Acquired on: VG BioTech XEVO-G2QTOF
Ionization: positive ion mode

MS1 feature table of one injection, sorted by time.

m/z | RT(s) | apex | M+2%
85.028 | 135 | 3.1e2 | -
291.082 | 135 | 2.1e2 | -
527.149 | 135 | 2.0e2 | -
329.114 | 135 | 1.8e2 | -
531.183 | 135 | 1.7e2 | -
297.113 | 135 | 7.1e2 | -
145.049 | 135 | 6.5e2 | -
353.084 | 135 | 3.5e2 | -
163.080 | 135 | 3.0e2 | -
298.112 | 135 | 2.4e2 | -
547.155 | 135 | 2.4e2 | -
233.980 | 135 | 1.6e2 | -
209.091 | 136 | 7.2e2 | -
192.065 | 136 | 6.5e2 | -
150.060 | 136 | 1.8e2 | -
157.085 | 136 | 1.8e2 | -
131.049 | 136 | 1.6e2 | -
484.229 | 136 | 1.4e2 | -
138.091 | 137 | 5.0e2 | -
289.089 | 137 | 4.2e2 | -
107.048 | 137 | 2.7e2 | -
168.101 | 137 | 2.3e2 | -
158.068 | 137 | 7.0e2 | -
530.191 | 137 | 4.6e2 | -
168.076 | 137 | 2.6e2 | -
179.067 | 137 | 2.5e2 | -
343.123 | 137 | 2.4e2 | -
129.092 | 137 | 1.5e2 | -
203.078 | 137 | 1.4e2 | -
135.067 | 138 | 7.8e2 | -
304.142 | 138 | 2.8e2 | -
145.085 | 138 | 2.0e2 | -
327.132 | 138 | 1.5e2 | -
412.044 | 138 | 5.0e2 | -
127.074 | 138 | 4.8e2 | -
221.078 | 138 | 3.0e2 | -
337.144 | 138 | 2.9e2 | -
193.086 | 138 | 2.8e2 | -
182.061 | 138 | 2.3e2 | -
239.093 | 138 | 1.7e2 | -
110.017 | 138 | 1.4e2 | -
341.124 | 139 | 7.8e2 | -
182.118 | 139 | 6.3e2 | -
394.170 | 139 | 5.9e2 | -
359.136 | 139 | 4.7e2 | -
196.072 | 139 | 4.6e2 | -
200.093 | 139 | 3.2e2 | -
357.133 | 139 | 2.5e2 | -
142.087 | 139 | 2.3e2 | -
179.080 | 139 | 1.6e2 | -
169.975 | 139 | 1.4e2 | -
188.037 | 140 | 6.6e2 | -
133.026 | 140 | 2.8e2 | -
174.055 | 140 | 1.7e2 | -
141.054 | 140 | 1.4e2 | -
195.065 | 142 | 3.5e2 | -
202.051 | 142 | 2.1e2 | -
227.102 | 142 | 4.3e2 | -
167.067 | 142 | 2.4e2 | -
109.066 | 142 | 2.2e2 | -
143.072 | 143 | 2.1e2 | -
331.073 | 143 | 1.6e2 | -
385.115 | 144 | 6.1e2 | -
346.126 | 144 | 1.8e2 | -
207.104 | 144 | 1.7e2 | -
316.088 | 144 | 1.6e2 | -
146.165 | 144 | 1.5e2 | -
193.094 | 144 | 1.5e2 | -
111.019 | 144 | 1.5e2 | -
344.095 | 144 | 1.4e2 | -
147.931 | 144 | 1.4e2 | -
208.125 | 144 | 1.3e2 | -
169.048 | 144 | 6.1e2 | -
137.024 | 144 | 4.8e2 | -
186.956 | 144 | 3.3e2 | -
125.060 | 144 | 2.2e2 | -
144.101 | 144 | 1.8e2 | -
306.157 | 145 | 5.0e2 | -
331.079 | 145 | 4.7e2 | -
113.058 | 145 | 4.3e2 | -
181.048 | 145 | 2.5e2 | -
346.039 | 145 | 2.4e2 | -
164.067 | 145 | 2.1e2 | -
361.090 | 145 | 2.0e2 | -
243.045 | 145 | 1.5e2 | -
256.155 | 145 | 7.3e2 | -
177.055 | 145 | 7.2e2 | -
138.056 | 145 | 7.1e2 | -
137.020 | 145 | 3.3e2 | -
369.996 | 145 | 2.5e2 | -
143.067 | 145 | 2.2e2 | -
307.132 | 145 | 1.7e2 | -
151.072 | 145 | 1.4e2 | -
156.066 | 146 | 3.1e2 | -
125.059 | 146 | 2.5e2 | -
164.069 | 146 | 8.1e2 | -
138.054 | 146 | 5.7e2 | -
393.105 | 146 | 3.9e2 | -
517.147 | 146 | 2.7e2 | -
127.041 | 146 | 1.5e2 | -
145.052 | 146 | 1.4e2 | -
674.155 | 147 | 5.3e2 | -
692.175 | 147 | 2.9e2 | -
317.102 | 147 | 1.9e2 | -
202.948 | 147 | 1.8e2 | -
346.138 | 147 | 1.8e2 | -
409.156 | 147 | 1.5e2 | -
251.197 | 147 | 1.3e2 | -
384.125 | 147 | 1.3e2 | -
365.124 | 148 | 3.9e2 | -
158.079 | 148 | 2.5e2 | -
195.105 | 148 | 2.0e2 | -
516.124 | 148 | 2.0e2 | -
517.130 | 148 | 2.0e2 | -
202.952 | 148 | 1.8e2 | -
658.160 | 148 | 7.6e2 | -
128.950 | 148 | 3.0e2 | -
373.152 | 148 | 1.5e2 | -
163.039 | 150 | 7.2e2 | -
171.101 | 150 | 4.0e2 | -
517.120 | 150 | 2.6e2 | -
338.181 | 150 | 2.1e2 | -
705.179 | 150 | 2.0e2 | -
515.139 | 150 | 1.9e2 | -
659.144 | 150 | 1.5e2 | -
499.123 | 150 | 1.5e2 | -
154.987 | 150 | 1.5e2 | -
515.116 | 150 | 5.1e2 | -
298.166 | 150 | 3.1e2 | -
130.010 | 150 | 2.2e2 | -
127.111 | 150 | 2.1e2 | -
249.124 | 150 | 1.8e2 | -
321.168 | 150 | 1.5e2 | -
675.151 | 150 | 1.4e2 | -
182.984 | 151 | 2.1e2 | -
397.201 | 151 | 3.7e2 | -
219.049 | 151 | 3.4e2 | -
171.993 | 151 | 1.9e2 | -
658.144 | 152 | 4.4e2 | -
661.166 | 152 | 2.9e2 | -
477.211 | 152 | 2.5e2 | -
355.147 | 152 | 2.1e2 | -
393.170 | 152 | 1.8e2 | -
178.048 | 152 | 3.0e2 | -
660.161 | 152 | 2.9e2 | -
130.006 | 152 | 1.9e2 | -
616.227 | 152 | 1.8e2 | -
127.034 | 152 | 1.3e2 | -
209.152 | 153 | 3.3e2 | -
295.099 | 153 | 2.9e2 | -
188.031 | 153 | 2.9e2 | -
171.105 | 153 | 2.6e2 | -
417.196 | 153 | 1.5e2 | -
163.061 | 153 | 1.4e2 | -
155.070 | 153 | 4.4e2 | -
187.097 | 153 | 3.7e2 | -
154.088 | 153 | 2.6e2 | -
145.049 | 153 | 2.5e2 | -
235.140 | 153 | 1.9e2 | -
199.062 | 154 | 5.2e2 | -
169.087 | 154 | 2.2e2 | -
393.176 | 154 | 2.0e2 | -
141.091 | 154 | 1.8e2 | -
195.068 | 154 | 1.3e2 | -
456.146 | 155 | 2.9e2 | -
213.077 | 155 | 2.9e2 | -
660.146 | 155 | 2.2e2 | -
199.983 | 155 | 1.8e2 | -
676.156 | 155 | 1.3e2 | -
335.119 | 156 | 7.4e2 | -
135.101 | 156 | 7.0e2 | -
113.059 | 156 | 5.0e2 | -
355.100 | 156 | 4.0e2 | -
204.029 | 156 | 2.4e2 | -
306.154 | 156 | 4.3e2 | -
346.036 | 156 | 3.1e2 | -
181.088 | 156 | 2.8e2 | -
705.172 | 156 | 1.8e2 | -
156.965 | 156 | 1.4e2 | -
515.121 | 157 | 4.2e2 | -
171.102 | 157 | 2.7e2 | -
710.209 | 157 | 2.1e2 | -
307.121 | 157 | 1.6e2 | -
168.065 | 157 | 1.5e2 | -
182.085 | 157 | 1.4e2 | -
115.074 | 158 | 5.1e2 | -
153.128 | 158 | 1.9e2 | -
151.038 | 158 | 1.8e2 | -
176.070 | 158 | 1.8e2 | -
183.100 | 158 | 1.7e2 | -
197.078 | 158 | 1.7e2 | -
691.171 | 158 | 1.4e2 | -
171.989 | 158 | 1.4e2 | -
115.076 | 158 | 5.5e2 | -
169.122 | 158 | 4.4e2 | -
456.141 | 158 | 2.6e2 | -
261.060 | 158 | 2.4e2 | -
169.976 | 158 | 2.2e2 | -
101.097 | 158 | 2.0e2 | -
182.080 | 158 | 1.5e2 | -
443.226 | 158 | 1.4e2 | -
165.091 | 159 | 5.9e2 | -
143.106 | 159 | 3.9e2 | -
172.099 | 159 | 2.7e2 | -
477.183 | 159 | 2.7e2 | -
158.006 | 159 | 2.6e2 | -
658.154 | 159 | 2.4e2 | -
99.078 | 159 | 1.7e2 | -
710.176 | 159 | 1.5e2 | -
183.105 | 159 | 1.5e2 | -
117.090 | 159 | 1.5e2 | -
229.152 | 159 | 1.4e2 | -
137.059 | 159 | 5.7e2 | -
334.147 | 159 | 4.1e2 | -
404.225 | 159 | 2.5e2 | -
154.086 | 159 | 2.1e2 | -
139.040 | 159 | 2.0e2 | -
141.088 | 159 | 1.6e2 | -
202.951 | 159 | 1.5e2 | -
305.168 | 159 | 1.5e2 | -
449.043 | 160 | 5.3e2 | -
172.095 | 160 | 3.2e2 | -
178.051 | 160 | 2.4e2 | -
408.017 | 160 | 2.4e2 | -
822.310 | 160 | 1.7e2 | -
167.070 | 160 | 4.4e2 | -
221.089 | 160 | 2.8e2 | -
394.059 | 160 | 2.3e2 | -
171.097 | 160 | 2.1e2 | -
176.110 | 160 | 1.7e2 | -
450.036 | 160 | 1.7e2 | -
125.095 | 160 | 1.6e2 | -
325.090 | 161 | 5.5e2 | -
383.078 | 161 | 3.6e2 | -
125.062 | 161 | 3.1e2 | -
298.100 | 161 | 2.5e2 | -
111.044 | 161 | 2.0e2 | -
354.092 | 162 | 5.6e2 | -
1116.213 | 162 | 5.3e2 | -
145.029 | 162 | 5.2e2 | -
337.094 | 162 | 4.1e2 | -
762.113 | 162 | 4.0e2 | -
133.026 | 162 | 4.0e2 | -
288.017 | 162 | 3.7e2 | -
707.189 | 162 | 2.5e2 | -
499.124 | 162 | 2.0e2 | -
761.097 | 162 | 1.9e2 | -
400.171 | 162 | 1.4e2 | -
328.120 | 163 | 4.7e2 | -
375.106 | 164 | 6.8e2 | -
321.145 | 164 | 4.3e2 | -
207.102 | 164 | 3.5e2 | -
110.019 | 164 | 3.1e2 | -
206.117 | 164 | 1.9e2 | -
223.130 | 164 | 1.7e2 | -
308.167 | 164 | 3.3e2 | -
167.068 | 164 | 2.7e2 | -
182.983 | 164 | 2.5e2 | -
158.005 | 164 | 2.4e2 | -
544.189 | 164 | 1.7e2 | -
514.198 | 164 | 1.3e2 | -
185.115 | 166 | 3.7e2 | -
153.090 | 166 | 2.4e2 | -
197.090 | 166 | 2.1e2 | -
689.184 | 166 | 1.8e2 | -
332.123 | 166 | 1.8e2 | -
85.029 | 166 | 1.6e2 | -
127.038 | 166 | 1.6e2 | -
95.086 | 167 | 6.2e2 | -
476.159 | 167 | 3.1e2 | -
320.164 | 167 | 2.5e2 | -
171.991 | 167 | 2.2e2 | -
497.248 | 167 | 5.1e2 | -
127.075 | 167 | 3.0e2 | -
320.175 | 167 | 2.3e2 | -
617.292 | 167 | 1.8e2 | -
233.979 | 167 | 1.6e2 | -
196.061 | 168 | 7.4e2 | -
121.065 | 168 | 6.7e2 | -
162.054 | 168 | 4.7e2 | -
145.049 | 168 | 3.9e2 | -
483.193 | 168 | 3.0e2 | -
407.133 | 168 | 2.7e2 | -
192.064 | 168 | 1.7e2 | -
215.130 | 168 | 1.6e2 | -
146.060 | 169 | 5.7e2 | -
658.152 | 169 | 4.4e2 | -
458.231 | 169 | 2.7e2 | -
164.067 | 169 | 2.4e2 | -
209.087 | 169 | 1.6e2 | -
691.178 | 170 | 3.3e2 | -
186.956 | 170 | 2.8e2 | -
521.280 | 170 | 2.7e2 | -
127.040 | 170 | 2.0e2 | -
488.284 | 170 | 1.6e2 | -
709.205 | 170 | 7.1e2 | -
140.070 | 170 | 6.4e2 | -
660.169 | 170 | 4.7e2 | -
182.079 | 170 | 4.0e2 | -
692.156 | 170 | 1.9e2 | -
518.296 | 171 | 4.5e2 | -
158.082 | 171 | 2.8e2 | -
212.091 | 171 | 1.5e2 | -
515.117 | 172 | 4.3e2 | -
707.179 | 172 | 2.7e2 | -
692.198 | 172 | 2.3e2 | -
529.142 | 172 | 2.0e2 | -
169.125 | 172 | 1.9e2 | -
130.005 | 172 | 1.8e2 | -
693.210 | 172 | 1.3e2 | -
181.083 | 172 | 5.1e2 | -
141.092 | 172 | 2.2e2 | -
169.976 | 172 | 2.0e2 | -
207.100 | 172 | 1.6e2 | -
169.087 | 172 | 1.3e2 | -
709.184 | 173 | 4.6e2 | -
515.126 | 173 | 3.3e2 | -
217.157 | 175 | 4.2e2 | -
707.190 | 175 | 3.4e2 | -
199.146 | 175 | 2.1e2 | -
242.138 | 175 | 1.9e2 | -
414.222 | 175 | 1.8e2 | -
811.171 | 175 | 1.7e2 | -
121.101 | 175 | 1.3e2 | -
611.169 | 176 | 4.8e2 | -
235.167 | 176 | 2.8e2 | -
584.238 | 176 | 2.6e2 | -
115.075 | 176 | 1.8e2 | -
777.237 | 176 | 1.8e2 | -
466.135 | 176 | 8.0e2 | -
183.062 | 176 | 2.0e2 | -
811.157 | 176 | 1.5e2 | -
137.060 | 177 | 4.8e2 | -
407.128 | 177 | 4.5e2 | -
414.236 | 177 | 4.3e2 | -
515.185 | 177 | 3.1e2 | -
171.136 | 177 | 2.5e2 | -
356.224 | 177 | 2.1e2 | -
346.143 | 177 | 1.8e2 | -
217.162 | 177 | 2.9e2 | -
417.210 | 177 | 1.4e2 | -
151.075 | 178 | 7.5e2 | -
611.161 | 178 | 4.6e2 | -
235.145 | 178 | 3.6e2 | -
241.145 | 178 | 1.9e2 | -
346.130 | 178 | 1.8e2 | -
145.048 | 178 | 1.7e2 | -
205.122 | 179 | 5.3e2 | -
223.131 | 179 | 4.7e2 | -
165.093 | 179 | 3.7e2 | -
183.098 | 179 | 1.8e2 | -
405.159 | 179 | 1.6e2 | -
154.991 | 179 | 1.4e2 | -
323.122 | 180 | 2.9e2 | -
301.035 | 180 | 1.8e2 | -
158.002 | 180 | 5.5e2 | -
222.077 | 180 | 4.3e2 | -
130.964 | 180 | 4.2e2 | -
707.180 | 180 | 3.6e2 | -
128.950 | 180 | 2.8e2 | -
238.144 | 180 | 2.0e2 | -
130.008 | 180 | 1.9e2 | -
674.159 | 180 | 1.3e2 | -
387.199 | 180 | 4.9e2 | -
165.089 | 180 | 3.4e2 | -
213.110 | 180 | 2.8e2 | -
153.090 | 180 | 2.6e2 | -
129.090 | 180 | 2.1e2 | -
186.952 | 180 | 1.8e2 | -
450.205 | 180 | 1.4e2 | -
167.072 | 180 | 1.3e2 | -
544.205 | 180 | 3.8e2 | -
225.151 | 180 | 3.1e2 | -
191.140 | 180 | 2.7e2 | -
919.263 | 180 | 1.6e2 | -
443.221 | 181 | 3.7e2 | -
219.177 | 181 | 2.4e2 | -
153.092 | 181 | 2.1e2 | -
167.106 | 181 | 2.1e2 | -
141.955 | 181 | 1.8e2 | -
197.081 | 181 | 4.8e2 | -
130.160 | 181 | 3.8e2 | -
579.204 | 181 | 2.6e2 | -
135.082 | 181 | 2.5e2 | -
919.279 | 181 | 1.9e2 | -
153.124 | 181 | 1.7e2 | -
443.231 | 183 | 7.3e2 | -
339.106 | 183 | 2.5e2 | -
121.101 | 183 | 1.6e2 | -
400.158 | 184 | 7.2e2 | -
332.201 | 184 | 4.4e2 | -
549.251 | 184 | 2.6e2 | -
393.147 | 184 | 2.1e2 | -
332.207 | 185 | 6.6e2 | -
357.114 | 185 | 5.3e2 | -
179.035 | 185 | 3.4e2 | -
133.101 | 185 | 3.0e2 | -
141.959 | 185 | 2.6e2 | -
354.100 | 185 | 2.5e2 | -
451.147 | 185 | 2.0e2 | -
